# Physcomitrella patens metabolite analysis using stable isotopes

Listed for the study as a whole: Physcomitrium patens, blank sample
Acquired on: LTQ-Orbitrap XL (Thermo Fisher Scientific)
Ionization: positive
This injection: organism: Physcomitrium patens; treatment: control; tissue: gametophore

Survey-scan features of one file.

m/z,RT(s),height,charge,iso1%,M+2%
391.263,2683,2.9e4,-,-,-
636.424,2686,8.0e4,1,35,8
708.489,2689,2.7e4,-,-,-
102.091,2692,1.1e5,-,-,-
327.078,2692,2.6e4,-,-,-
568.457,2694,8.6e4,1,40,-
296.258,2694,3.4e4,-,-,-
658.416,2700,4.4e4,1,38,8
664.463,2700,3.0e4,1,30,-
623.379,2700,1.9e4,-,-,-
605.368,2700,1.8e4,1,32,-
522.356,2706,4.3e4,1,26,-
267.172,2706,3.3e4,-,-,-
620.437,2711,3.7e4,1,31,-
279.126,2717,8.3e4,1,7,7
912.532,2717,5.7e4,1,48,17
327.300,2717,3.8e4,-,-,-
715.442,2717,2.6e4,1,40,-
553.389,2717,2.4e4,1,41,-
341.316,2717,2.3e4,1,21,-
297.262,2717,1.9e4,-,-,-
273.258,2720,8.1e4,-,-,-
576.410,2725,3.1e4,1,30,-
296.258,2728,9.7e4,-,-,-
874.515,2731,3.2e4,1,51,11
839.477,2731,2.3e4,1,41,-
329.287,2734,3.8e4,-,-,-
643.587,2734,3.6e4,-,-,-
810.490,2736,7.9e4,1,43,10
833.517,2736,2.2e4,-,-,-
691.441,2739,1.2e5,1,40,9
529.388,2739,8.1e4,1,31,6
853.493,2739,5.3e4,1,46,14
912.530,2739,4.1e4,1,42,-
532.384,2739,2.9e4,1,23,-
871.504,2739,2.7e4,1,41,-
893.485,2739,2.4e4,1,49,-
553.388,2739,2.0e4,-,-,-
715.441,2739,1.8e4,-,-,-
877.493,2739,1.7e4,1,41,-
